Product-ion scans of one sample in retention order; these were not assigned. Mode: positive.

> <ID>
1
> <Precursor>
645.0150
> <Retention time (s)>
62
|m/z|Intensität|
|---|---|
|337.1111|999|
|643.2513|754|
|331.1883|716|
|183.9577|641|
|565.4302|547|
|531.2709|509|
|464.9088|452|
|372.0593|434|
|559.0054|434|
|498.7982|415|
|163.0539|396|
|451.0484|396|
|450.8077|377|
|528.0875|358|
|337.2102|339|
|643.0296|339|
|549.9759|302|

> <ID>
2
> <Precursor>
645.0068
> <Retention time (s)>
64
|m/z|Intensität|
|---|---|
|645.0077|999|
|500.4750|454|
|643.2416|420|
|529.9531|409|
|597.9528|307|
|337.0880|295|
|355.2250|295|
|594.0329|272|
|613.8344|261|
|430.0395|250|
|465.9467|238|
|488.9781|238|
|497.3542|227|
|506.9525|227|
|541.8994|227|
|576.6779|227|
|531.9097|216|
|553.9125|216|
|641.4944|216|
|303.2930|182|
|317.8915|182|
|347.3882|182|
|551.9111|182|
|553.9528|182|

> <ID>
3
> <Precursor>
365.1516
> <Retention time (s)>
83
|m/z|Intensität|
|---|---|
|167.0691|999|
|90.9703|932|
|99.1155|866|
|264.0281|866|
|308.9385|866|
|226.0208|799|
|227.9202|766|
|233.0775|733|
|356.3616|733|
|231.0553|666|
|363.2077|666|
|191.0705|633|
|232.9344|599|

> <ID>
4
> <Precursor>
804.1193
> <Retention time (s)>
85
|m/z|Intensität|
|---|---|
|183.0969|999|
|184.1001|318|
|643.9984|170|
|183.0695|95|
|645.0305|87|
|181.0817|85|
|754.7260|77|
|477.4829|72|
|719.8154|66|
|706.0005|64|
|508.4746|58|
|623.8328|58|
|746.6059|50|
|626.2208|48|
|764.4763|48|
|622.0136|45|
|757.9814|45|
|543.1142|42|

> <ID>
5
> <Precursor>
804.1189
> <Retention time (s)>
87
|m/z|Intensität|
|---|---|
|183.0969|999|
|644.0120|124|
|184.0996|110|
|426.4775|45|
|705.9791|38|
|493.5384|29|
|522.9374|28|
|160.9892|27|
|324.8501|26|
|507.4490|26|
|658.9877|25|
|668.9091|25|
|674.9138|24|
|622.0230|23|
|201.1086|22|
|561.9383|22|
|687.8765|22|
|672.4408|21|

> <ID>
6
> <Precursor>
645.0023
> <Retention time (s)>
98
|m/z|Intensität|
|---|---|
|486.1560|999|
|256.0229|767|
|585.5316|767|
|149.0525|720|
|498.9609|697|
|642.0045|627|
|351.9216|557|
|584.8380|488|
|334.0976|465|
|388.8273|441|
|424.9753|418|
|413.1226|395|
|206.9634|372|
|337.1161|372|
|482.0569|372|

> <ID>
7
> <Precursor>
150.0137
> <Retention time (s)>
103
|m/z|Intensität|
|---|---|
|132.0006|999|
|122.0947|888|
|131.9221|814|
|133.0613|814|
|104.0012|777|
|106.0284|666|
|77.0358|592|

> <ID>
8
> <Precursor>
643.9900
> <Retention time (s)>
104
|m/z|Intensität|
|---|---|
|641.0007|999|
|407.0544|789|
|418.8376|736|
|628.8241|736|
|500.2062|710|
|598.6356|684|
|508.8907|631|
|537.0032|552|
|602.0333|526|
|534.0980|500|
|591.1785|473|
|411.0192|447|
|374.9792|421|

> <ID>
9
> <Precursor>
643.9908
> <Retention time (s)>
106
|m/z|Intensität|
|---|---|
|458.1231|999|
|641.0009|901|
|327.0511|609|
|576.1637|560|
|323.1260|536|
|433.7691|536|
|526.8011|536|
|478.3258|511|
|529.9265|511|
|561.2379|511|
|331.9828|463|
|618.6740|390|
|622.0309|390|

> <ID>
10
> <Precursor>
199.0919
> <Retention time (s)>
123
|m/z|Intensität|
|---|---|
|199.0903|999|
|158.9642|136|
|176.9766|99|
|197.0505|80|
|152.9755|77|
|97.9879|68|
|128.9467|68|
|159.0683|62|
|135.9232|59|
|156.9707|55|
|174.9714|52|

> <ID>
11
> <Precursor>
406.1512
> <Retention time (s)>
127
|m/z|Intensität|
|---|---|
|303.0876|999|
|151.0377|201|
|304.1029|192|
|165.0573|106|
|197.0633|71|
|378.0712|71|
|255.1034|68|
|269.0615|68|
|268.0131|65|
|315.0896|65|
|373.9301|65|
|387.0769|65|
|193.0419|62|
|139.0245|59|
|234.0834|59|
|162.0403|56|
|147.0443|53|
|318.3005|53|
|363.2190|53|
|367.3051|53|
|201.0403|50|
|263.0936|50|
|367.0641|47|

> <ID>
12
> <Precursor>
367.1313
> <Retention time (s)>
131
|m/z|Intensität|
|---|---|
|365.1350|999|
|321.1189|210|
|196.9044|72|
|365.0854|67|
|307.1248|62|
|170.0783|56|
|243.1027|56|
|265.0222|54|
|310.0018|50|
|363.0991|46|
|321.9495|44|
|251.0778|42|
|231.0593|40|
|315.0847|38|

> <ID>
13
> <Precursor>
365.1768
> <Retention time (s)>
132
|m/z|Intensität|
|---|---|
|365.1786|999|
|347.1704|269|
|167.0620|145|
|289.1481|83|
|313.1063|78|
|164.0239|69|
|148.0534|66|
|162.9757|64|
|349.9452|61|
|151.0348|59|
|243.0839|59|
|303.0644|59|
|320.0037|59|
|237.1006|56|
|358.0232|56|
|182.0773|54|
|195.0616|54|
|244.1041|54|
|255.0487|51|
|285.0162|51|
|181.0446|49|
|190.9507|49|
|187.1588|47|
|217.0596|47|
|305.0964|47|
|355.6916|47|
|319.0769|44|
|321.1209|44|
|320.1478|42|
|328.1805|42|
|131.0930|39|

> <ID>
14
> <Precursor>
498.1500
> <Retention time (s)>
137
|m/z|Intensität|
|---|---|
|185.0787|999|
|498.1504|443|
|227.0868|285|
|193.0771|113|
|259.0758|113|
|333.0490|113|
|347.1345|94|
|197.0814|92|
|432.1310|87|
|209.0780|81|
|154.0610|79|
|211.1032|79|
|131.0299|70|
|282.0767|68|
|326.0889|64|
|472.1520|64|
|332.0934|62|
|403.0942|60|
|252.0939|57|
|299.1175|57|
|309.1747|57|
|207.0170|55|
|315.0885|55|
|385.1778|55|
|405.1278|55|
|449.0710|55|
|460.1368|55|
|295.0563|53|
|261.0589|51|
|309.1304|51|
|317.0881|51|
|434.0768|51|
|255.0188|49|
|367.0543|49|
|159.0006|47|
|249.1073|47|

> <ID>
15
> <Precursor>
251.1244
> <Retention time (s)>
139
|m/z|Intensität|
|---|---|
|251.1256|999|
|204.0491|38|
|249.1057|38|
|216.0352|35|
|176.0663|34|
|160.0905|32|
|147.0430|30|
|234.1481|30|
|193.1202|29|
|125.0586|28|
|155.0567|26|
|210.9573|22|
|237.0219|22|
|192.0237|19|

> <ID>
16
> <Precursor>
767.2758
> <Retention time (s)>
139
|m/z|Intensität|
|---|---|
|767.2675|999|
|446.0865|77|
|605.2126|71|
|764.7692|67|
|739.4307|65|
|420.0027|62|
|696.0176|62|
|388.1603|60|
|406.1860|60|
|535.2115|60|
|598.0475|58|
|554.3898|56|
|549.1484|52|
|415.0037|51|
|609.7164|49|
|432.1528|47|
|577.8593|47|
|272.0972|45|
|697.5134|45|
|706.3493|45|
|281.0109|43|
|639.2281|43|
|654.1389|41|
|349.1372|39|
|654.2070|39|
|309.0995|37|
|500.0623|37|
|596.2705|37|
|708.3158|37|
|465.1660|36|
|598.9968|36|
|604.2144|36|
|621.1892|36|
|627.3124|36|
|702.1060|36|
|155.0690|34|

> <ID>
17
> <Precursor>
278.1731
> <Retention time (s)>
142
|m/z|Intensität|
|---|---|
|278.1756|999|
|249.1510|107|
|131.1247|92|
|171.9884|74|
|95.0845|72|
|141.0894|70|
|146.0357|70|
|127.0279|68|
|260.1399|63|
|269.1596|61|
|213.9209|59|
|254.0654|55|
|253.0813|52|
|224.1439|50|
|167.0602|48|
|219.1248|48|
|173.1396|44|
|234.0834|44|
|114.0977|42|
|227.0963|42|
|89.1030|37|
|267.0994|35|

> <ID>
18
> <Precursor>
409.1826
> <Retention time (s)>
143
|m/z|Intensität|
|---|---|
|409.1845|999|
|407.1862|237|
|203.0484|103|
|268.0809|57|
|166.0456|53|
|321.0290|48|
|327.0756|44|
|99.0403|41|
|129.0997|41|
|252.0954|38|
|349.1791|37|
|214.0226|36|
|231.1268|36|
|276.0229|36|
|250.0670|34|
|311.0438|34|
|354.8659|33|
|378.8374|33|
|407.2734|33|
|79.0332|31|
|163.1126|31|
|221.0788|31|
|197.0454|30|
|351.0895|30|
|298.1596|29|
|169.0815|27|
|218.1724|27|
|279.1157|27|
|320.1042|27|
|225.0519|26|
|264.1621|26|
|379.1704|26|
|181.0526|25|
|281.0824|25|
|109.0254|23|
|208.0570|23|

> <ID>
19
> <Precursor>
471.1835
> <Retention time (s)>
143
|m/z|Intensität|
|---|---|
|471.1831|999|
|283.1452|133|
|283.1122|87|
|251.1228|65|
|366.0458|62|
|409.1317|62|
|219.0593|53|
|197.1101|46|
|155.0665|44|
|240.0993|44|
|309.0601|44|
|429.1475|44|
|468.6912|44|
|209.0980|43|
|243.0833|39|
|281.1315|39|
|343.0518|39|
|156.0123|38|
|243.0433|38|
|338.0172|38|
|380.1640|38|
|157.0203|36|
|279.1252|36|
|287.0984|36|
|287.1288|36|
|433.2412|36|
|303.0353|34|
|315.0871|34|
|433.1260|34|
|191.0478|31|
|468.1361|31|
|133.0592|29|
|238.0888|29|
|362.1110|29|
|409.1967|29|
|427.0956|29|

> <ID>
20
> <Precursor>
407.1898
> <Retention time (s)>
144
|m/z|Intensität|
|---|---|
|407.1886|999|
|167.0657|128|
|209.0779|122|
|149.0579|110|
|277.1722|96|
|166.1114|87|
|155.9839|81|
|329.1001|81|
|343.0291|81|
|123.0731|78|
|156.0089|78|
|99.0385|67|
|319.0232|67|
|227.0831|64|
|251.0732|64|
|294.1005|64|
|152.0449|61|
|211.1294|61|
|242.1071|61|
|339.0973|61|
|349.0396|61|
|320.9976|58|
|367.1935|58|
|237.1097|55|
|268.0772|55|
|344.1524|55|
|381.6809|55|
|264.1469|52|
|313.0818|52|
|338.1148|52|
|405.1717|52|
|405.2053|46|

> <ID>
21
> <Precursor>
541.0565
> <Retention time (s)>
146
|m/z|Intensität|
|---|---|
|271.0326|999|
|156.0106|202|
|272.0357|152|
|283.1510|142|
|273.0299|70|
|271.1149|60|
|283.1205|51|
|193.0561|47|
|157.0116|37|
|499.3774|33|
|281.1505|32|
|430.9714|32|
|270.9475|30|
|356.0956|30|
|539.1739|29|
|269.1398|28|
|470.0320|28|
|320.0634|27|
|412.9268|27|
|270.1781|26|
|299.1708|25|
|326.9980|25|
|279.1262|24|
|365.1326|24|
|387.2139|24|
|270.9745|22|
|461.5649|22|
|527.1652|22|
|116.0271|20|
|193.0806|20|
|267.1760|20|
|269.0970|20|
|309.1608|20|
|519.2198|20|

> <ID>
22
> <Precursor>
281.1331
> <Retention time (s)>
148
|m/z|Intensität|
|---|---|
|281.1343|999|
|265.1402|125|
|235.7468|58|
|109.0218|57|
|234.0667|53|
|155.0992|47|
|263.1341|47|
|139.0735|45|
|139.9562|43|
|205.1181|43|
|267.0524|43|
|109.0601|42|
|125.0930|40|
|166.0795|38|
|181.0824|38|
|209.0595|35|
|178.9770|33|
|223.0875|33|
|231.0550|33|
|254.1685|33|
|195.1332|32|
|204.0851|32|
|135.0773|30|
|192.0801|30|
|207.1033|28|

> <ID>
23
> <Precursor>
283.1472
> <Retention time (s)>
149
|m/z|Intensität|
|---|---|
|283.1509|999|
|265.1407|152|
|281.1386|123|
|201.1005|81|
|262.0836|73|
|203.0519|71|
|204.0676|69|
|249.1486|67|
|217.0466|62|
|195.0471|52|
|142.9401|50|
|203.1405|50|
|209.1154|50|
|221.0792|50|
|266.1431|48|
|125.0546|44|
|207.0640|44|
|215.0137|42|
|165.0397|40|
|207.0998|40|
|266.1145|40|
|108.0394|35|
|127.0830|35|
|153.0444|33|

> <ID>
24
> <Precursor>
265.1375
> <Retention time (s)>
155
|m/z|Intensität|
|---|---|
|265.1404|999|
|207.0978|170|
|256.0856|114|
|234.0438|111|
|242.9782|105|
|204.0722|96|
|163.0447|92|
|179.9445|83|
|222.1114|77|
|178.9984|74|
|248.9877|71|
|125.0913|68|
|171.1130|68|
|263.1297|65|
|151.0683|59|
|169.1205|59|
|200.0384|59|
|249.1477|59|
|251.0375|59|
|141.0657|52|
|248.0815|52|
|158.9934|49|

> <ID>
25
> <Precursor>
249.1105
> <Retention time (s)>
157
|m/z|Intensität|
|---|---|
|249.1077|999|
|159.0756|193|
|187.0743|140|
|174.0654|124|
|129.0690|90|
|145.0989|71|
|149.0190|71|
|155.0529|71|
|145.0631|69|
|158.0632|66|
|172.9514|66|
|215.0204|63|
|215.0673|63|
|219.1698|61|
|142.0775|58|
|161.1054|58|
|171.0791|55|
|197.0130|50|
|199.0772|48|
|171.0551|45|
|188.0722|45|
|218.0883|45|
|162.1046|42|
|190.0780|42|

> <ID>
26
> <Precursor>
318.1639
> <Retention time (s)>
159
|m/z|Intensität|
|---|---|
|318.1653|999|
|150.0606|379|
|149.0556|220|
|316.1513|149|
|273.1115|133|
|133.0687|121|
|270.2029|109|
|210.0690|102|
|298.1728|99|
|125.0570|93|
|148.0763|93|
|158.0594|93|
|215.0606|93|
|187.1081|87|
|267.0891|87|
|226.0536|84|
|237.1142|84|
|299.1464|81|
|106.0331|78|
|249.1143|78|
|252.9955|78|
|265.0461|78|
|172.1024|71|
|255.0601|71|
|139.0360|68|
|205.0299|68|
|288.1619|68|
|191.0994|65|
|195.1090|65|
|197.1392|65|
|237.0583|65|
|297.0027|65|
|254.1395|59|
|308.8929|59|
|164.9639|56|
|272.1657|56|

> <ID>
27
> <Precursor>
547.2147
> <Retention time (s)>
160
|m/z|Intensität|
|---|---|
|547.2151|999|
|337.1073|440|
|338.1024|195|
|545.2013|140|
|233.0795|121|
|146.0487|106|
|263.1203|78|
|492.2776|74|
|313.1246|68|
|373.1522|68|
|433.0877|63|
|448.6759|63|
|191.1375|59|
|239.1016|59|
|447.1635|59|
|209.1118|55|
|261.0757|55|
|484.0981|55|
|297.1647|53|
|365.1138|53|
|476.0345|53|
|305.1371|51|
|307.1019|49|
|339.1436|49|
|371.1080|49|
|387.1839|49|
|545.2891|49|
|235.1224|47|
|497.2075|47|
|544.7086|47|
|349.2360|44|
|515.5673|44|
|226.0769|42|
|267.1533|42|
|269.1363|42|
|307.1530|42|

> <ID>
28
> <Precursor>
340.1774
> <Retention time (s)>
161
|m/z|Intensität|
|---|---|
|340.1790|999|
|338.1054|648|
|163.0732|121|
|338.1667|119|
|225.1086|95|
|195.0992|74|
|119.0837|72|
|297.0911|70|
|322.0875|70|
|168.0646|58|
|271.8364|58|
|198.9644|56|
|283.0695|56|
|86.0901|55|
|183.0142|55|
|215.1389|55|
|286.1291|55|
|335.1124|55|
|181.0476|53|
|267.0924|53|
|208.1000|51|
|323.1900|51|
|133.0825|47|
|174.0883|47|
|219.0897|47|
|256.0889|47|
|338.2483|47|
|306.0835|45|
|325.0958|45|
|97.0616|43|
|197.0173|43|
|312.9966|43|
|313.0626|43|
|337.0992|43|
|105.0302|41|
|181.0842|41|

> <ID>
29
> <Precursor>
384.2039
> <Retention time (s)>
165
|m/z|Intensität|
|---|---|
|384.2041|999|
|381.6997|84|
|382.1940|41|
|144.0746|33|
|133.0820|27|
|381.1946|19|
|255.0373|16|
|349.2335|15|
|365.1107|15|
|282.0762|14|
|158.9776|14|
|347.2206|13|
|229.1145|13|
|243.0516|13|
|243.0786|13|
|313.1228|12|
|330.1188|12|
|350.1004|12|
|262.1280|12|
|188.1016|11|
|285.0164|11|
|193.0798|11|
|224.1251|10|
|370.0760|10|
|381.1662|10|
|89.0558|10|
|304.9964|10|
|167.0681|10|
|305.1687|10|
|347.1837|10|
|369.2216|10|
|210.1069|9|

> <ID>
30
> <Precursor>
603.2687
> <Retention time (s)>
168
|m/z|Intensität|
|---|---|
|415.1636|999|
|416.1681|214|
|245.0693|106|
|263.0786|78|
|227.0577|62|
|433.1746|29|
|417.1660|24|

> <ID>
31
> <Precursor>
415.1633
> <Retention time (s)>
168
|m/z|Intensität|
|---|---|
|415.1634|999|
|245.0692|503|
|263.0775|481|
|227.0561|134|
|413.2016|91|
|246.0729|83|
|188.1052|68|
|153.0189|63|
|264.0826|54|
|137.1017|50|
|281.1017|48|
|210.0494|44|
|185.0430|42|
|265.0813|42|
|401.1887|39|
|191.0356|37|
|247.0590|37|
|373.1540|37|
|209.0575|35|
|211.0910|34|
|413.1097|34|
|181.0476|33|
|217.0859|33|
|227.1171|33|
|287.1051|33|
|149.0249|32|
|324.1123|31|
|149.0572|30|
|177.1313|30|
|183.0332|30|
|221.1038|30|
|295.1145|29|
|321.1664|29|
|395.2446|29|
|209.0451|28|
|229.1236|28|

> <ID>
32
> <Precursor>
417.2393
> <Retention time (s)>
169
|m/z|Intensität|
|---|---|
|415.1654|999|
|89.0552|744|
|166.0847|659|
|133.0832|640|
|263.0786|546|
|177.1116|498|
|210.1128|498|
|188.1009|422|
|144.0752|416|
|245.0667|373|
|415.1006|304|
|199.1244|243|
|283.1752|182|
|254.1421|167|
|232.1290|146|
|167.0625|143|
|228.0624|137|
|246.0695|137|
|227.0612|134|
|239.0582|131|
|287.1416|131|
|178.1125|118|
|205.0822|109|
|391.1728|109|
|189.1067|106|
|221.1446|106|
|383.1629|106|
|415.0512|106|
|189.0782|100|
|306.1767|100|
|356.2136|94|
|372.2419|94|
|406.2424|94|
|326.0856|91|
|375.0687|91|

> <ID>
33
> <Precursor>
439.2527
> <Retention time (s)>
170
|m/z|Intensität|
|---|---|
|144.0753|999|
|133.0824|951|
|166.0894|948|
|89.0554|870|
|210.1133|651|
|188.0990|570|
|254.1415|447|
|177.1087|435|
|437.2503|387|
|232.1313|375|
|221.1291|246|
|437.2091|165|
|124.0767|132|
|421.0869|129|
|255.1093|120|
|87.0411|117|
|155.1124|117|
|347.1647|114|
|131.0661|111|
|178.9983|105|
|340.2245|99|
|375.1908|99|
|419.8761|99|
|259.1264|96|
|261.1319|96|
|299.1437|93|

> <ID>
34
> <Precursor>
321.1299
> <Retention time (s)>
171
|m/z|Intensität|
|---|---|
|321.1317|999|
|319.1571|118|
|248.0684|93|
|150.0981|84|
|223.0497|84|
|269.0356|84|
|318.0326|84|
|249.1417|76|
|279.0145|76|
|132.0769|73|
|301.0776|70|
|115.0673|65|
|214.1585|62|
|187.0236|59|
|231.0905|56|
|165.0928|53|
|181.0493|51|
|298.8614|51|
|261.1038|48|
|278.1365|48|
|304.3116|48|
|151.0390|45|
|174.9612|45|
|205.0678|45|
|261.0268|45|

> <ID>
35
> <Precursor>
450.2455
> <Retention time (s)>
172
|m/z|Intensität|
|---|---|
|450.2454|999|
|133.0826|995|
|177.1105|500|
|89.0561|466|
|155.1012|356|
|221.1381|240|
|80.0487|192|
|448.2394|160|
|124.0787|140|
|447.2427|129|
|146.0962|116|
|178.1145|116|
|433.1507|116|
|447.7390|98|
|87.0393|85|
|266.1576|83|
|369.7375|81|
|440.2362|79|
|193.0118|77|
|254.0845|77|
|111.0696|74|
|225.1249|74|
|144.0715|68|
|222.1430|68|
|168.1022|66|
|312.1023|66|
|332.1327|66|
|233.1204|63|
|322.0999|61|
|109.0975|57|
|117.0897|57|
|199.1253|57|
|221.0918|57|
|407.1092|57|
|292.0347|55|
|300.9301|55|

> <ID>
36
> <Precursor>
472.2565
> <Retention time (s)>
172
|m/z|Intensität|
|---|---|
|472.2545|999|
|469.7467|108|
|469.2564|80|
|133.0838|74|
|297.1475|73|
|237.0877|43|
|223.0747|37|
|166.0848|33|
|265.1443|32|
|144.0713|31|
|458.1852|31|
|177.1088|26|
|287.1096|24|
|234.0570|23|
|267.1195|23|
|188.1024|22|
|226.0902|22|
|457.2269|22|
|235.0899|22|
|326.1477|22|
|233.0773|20|
|468.4861|20|
|179.1025|20|
|417.0042|20|
|89.0550|18|
|199.0666|18|
|207.9884|18|
|259.0678|18|
|386.1969|18|
|113.0992|18|
|259.1047|18|
|267.1435|18|
|316.1145|18|
|158.0842|17|
|241.0788|17|
|248.0228|17|

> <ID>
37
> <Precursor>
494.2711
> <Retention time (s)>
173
|m/z|Intensität|
|---|---|
|494.2697|999|
|491.2658|88|
|491.7698|60|
|188.1007|42|
|483.2746|35|
|283.1504|31|
|232.1285|27|
|144.0723|20|
|492.2657|18|
|311.0767|17|
|280.1426|17|
|416.0848|17|
|267.0929|16|
|388.6509|16|
|133.0802|15|
|123.0446|14|
|459.5126|14|
|450.0968|13|
|254.1362|13|
|109.0251|13|
|210.1181|12|
|341.0983|12|
|465.3325|12|
|89.0561|12|
|284.1550|12|
|351.3105|11|
|475.9902|11|
|483.7732|11|
|290.0911|11|
|185.0750|10|
|222.1183|10|
|310.1131|10|
|347.1859|10|
|189.0478|10|
|224.0679|10|
|470.0417|10|

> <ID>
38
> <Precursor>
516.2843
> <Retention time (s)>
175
|m/z|Intensität|
|---|---|
|516.2850|999|
|191.1429|88|
|513.7744|74|
|513.2725|68|
|89.0550|61|
|211.1666|56|
|514.2799|40|
|209.1495|39|
|166.0855|37|
|505.2950|35|
|163.0579|33|
|309.0920|29|
|144.0743|27|
|513.3345|26|
|137.0946|25|
|177.1109|24|
|305.1271|24|
|499.2080|22|
|307.1464|21|
|233.0835|21|
|193.1535|19|
|311.1437|19|
|302.0795|18|
|308.1140|16|
|133.0929|16|
|285.0982|16|
|304.1224|16|
|218.0366|16|
|369.1042|16|
|303.0917|15|
|196.0964|15|
|512.7667|15|
|305.0980|14|
|345.2362|14|
|169.0493|14|
|191.0734|14|

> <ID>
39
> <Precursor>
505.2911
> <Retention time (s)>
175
|m/z|Intensität|
|---|---|
|295.0477|999|
|313.0624|422|
|267.0515|324|
|285.0658|310|
|296.0492|243|
|133.0824|232|
|210.1149|182|
|178.9974|177|
|89.0528|170|
|459.1263|166|
|166.0906|151|
|314.0630|150|
|233.0786|148|
|188.1028|144|
|177.1080|110|
|254.1362|107|
|160.9897|101|
|144.0751|96|
|232.1272|90|
|268.0561|84|
|298.0296|71|
|460.1397|71|
|181.0453|70|
|249.0438|68|
|276.1540|64|
|221.1361|63|
|296.1984|60|
|194.1373|59|
|168.9724|52|
|283.0178|51|
|188.0411|47|
|134.0830|46|
|292.1197|46|
|317.0617|46|
|461.1339|46|
|311.0665|43|

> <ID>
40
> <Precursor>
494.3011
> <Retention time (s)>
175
|m/z|Intensität|
|---|---|
|303.0309|999|
|459.1309|680|
|267.0533|546|
|285.0634|417|
|89.0553|269|
|177.1087|260|
|285.0223|234|
|124.0758|229|
|305.0327|226|
|249.0427|222|
|133.0831|203|
|460.1398|195|
|283.1479|173|
|233.0762|172|
|281.1367|138|
|301.0966|129|
|199.1180|112|
|160.9901|94|
|155.0964|91|
|87.0388|88|
|197.0110|82|
|287.0263|82|
|311.0741|82|
|163.0232|78|
|221.1391|66|
|265.1629|66|
|491.7511|65|
|284.0963|63|
|304.0321|63|
|491.2711|63|
|250.0424|62|
|349.6846|62|
|387.1048|62|
|286.0158|59|
|111.0684|57|
|281.1607|57|

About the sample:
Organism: Homo sapiens
Mass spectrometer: maXis
Study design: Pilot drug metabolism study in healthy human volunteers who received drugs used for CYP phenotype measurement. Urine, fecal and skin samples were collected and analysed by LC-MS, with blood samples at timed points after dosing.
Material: feces
Clinical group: healthy
Title: DrugMetabolism
